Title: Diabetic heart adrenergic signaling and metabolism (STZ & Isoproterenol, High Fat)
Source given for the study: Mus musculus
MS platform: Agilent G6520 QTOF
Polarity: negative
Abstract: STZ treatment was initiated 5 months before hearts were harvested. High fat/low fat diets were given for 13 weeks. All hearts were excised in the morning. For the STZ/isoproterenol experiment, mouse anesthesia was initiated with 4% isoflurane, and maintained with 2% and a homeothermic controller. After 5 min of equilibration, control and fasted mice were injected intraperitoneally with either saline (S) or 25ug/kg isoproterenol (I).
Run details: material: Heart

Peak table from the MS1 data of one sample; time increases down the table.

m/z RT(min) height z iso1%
693.354 26.59 1.3e3 - -
644.363 26.59 1.3e3 - -
736.364 26.59 1.3e3 - -
845.418 26.59 1.2e3 - -
770.380 26.59 1.1e3 - -
763.368 26.59 1.1e3 - -
491.277 26.59 1.1e3 - -
730.380 26.59 1.1e3 - -
751.369 26.59 1.1e3 - -
768.373 26.59 1.0e3 - -
813.409 26.59 9.9e2 - -
603.338 26.59 9.9e2 - -
797.404 26.59 9.8e2 - -
796.402 26.59 9.8e2 - -
927.453 26.59 9.3e2 - -
814.411 26.59 9.1e2 - -
516.298 26.59 8.6e2 - -
746.363 26.59 8.5e2 - -
599.340 26.59 8.4e2 - -
787.389 26.59 8.3e2 - -
652.367 26.59 8.3e2 - -
798.418 26.59 8.1e2 - -
841.412 26.59 8.0e2 - -
858.418 26.59 7.8e2 - -
865.432 26.59 7.7e2 - -
365.891 26.59 7.6e2 - -
891.443 26.59 7.5e2 - -
436.274 26.59 7.5e2 - -
856.441 26.59 7.4e2 - -
711.939 26.59 6.9e2 - -
789.369 26.60 1.4e3 1 56
404.235 26.60 1.2e3 - -
630.335 26.60 1.1e3 - -
807.372 26.60 1.1e3 - -
745.370 26.60 1.1e3 - -
827.407 26.60 1.0e3 - -
831.402 26.60 1.0e3 - -
777.379 26.60 1.0e3 1 77
909.447 26.60 9.8e2 1 76
696.350 26.60 9.6e2 - -
794.392 26.60 9.4e2 - -
838.421 26.60 9.3e2 - -
786.381 26.60 9.3e2 - -
799.415 26.60 9.2e2 - -
846.404 26.60 8.8e2 - -
830.407 26.60 8.7e2 - -
867.423 26.60 8.4e2 - -
774.382 26.60 7.9e2 - -
836.432 26.60 7.4e2 - -
820.402 26.60 7.4e2 - -
253.023 26.60 7.2e2 - -
850.411 26.60 7.1e2 - -
645.356 26.62 1.8e3 - -
423.276 26.62 1.5e3 - -
490.301 26.62 1.5e3 - -
765.377 26.62 1.4e3 - -
609.355 26.62 1.4e3 - -
339.036 26.62 1.4e3 - -
639.337 26.62 1.3e3 - -
847.424 26.62 1.3e3 1 64
821.384 26.62 1.2e3 - -
742.400 26.62 1.2e3 - -
939.438 26.62 9.5e2 - -
563.339 26.62 9.1e2 - -
492.326 26.62 8.8e2 - -
834.407 26.62 8.6e2 - -
907.420 26.62 7.6e2 - -
713.357 26.64 1.8e3 - -
702.375 26.64 1.2e3 - -
445.276 26.64 1.2e3 - -
795.384 26.64 9.9e2 - -
761.389 26.64 9.9e2 - -
749.357 26.64 9.8e2 - -
692.351 26.64 9.8e2 - -
821.400 26.64 9.2e2 - -
835.416 26.64 8.6e2 - -
551.352 26.64 8.1e2 - -
901.451 26.64 7.9e2 - -
865.417 26.64 7.5e2 - -
217.106 26.64 7.1e2 - -
947.448 26.64 7.1e2 - -
812.403 26.64 7.0e2 - -
963.452 26.64 7.0e2 - -
767.369 26.65 1.4e3 - -
883.431 26.65 1.3e3 - -
502.267 26.65 1.1e3 - -
817.417 26.65 1.1e3 - -
730.367 26.65 1.1e3 - -
829.406 26.65 1.0e3 - -
845.404 26.65 1.0e3 - -
664.344 26.65 1.0e3 - -
694.354 26.65 9.7e2 - -
903.438 26.65 9.3e2 - -
839.417 26.65 8.6e2 - -
805.371 26.65 8.5e2 - -
823.382 26.65 7.8e2 - -
314.905 26.65 7.1e2 - -
937.427 26.65 7.1e2 - -
793.392 26.67 1.5e3 - -
260.921 26.67 1.1e3 - -
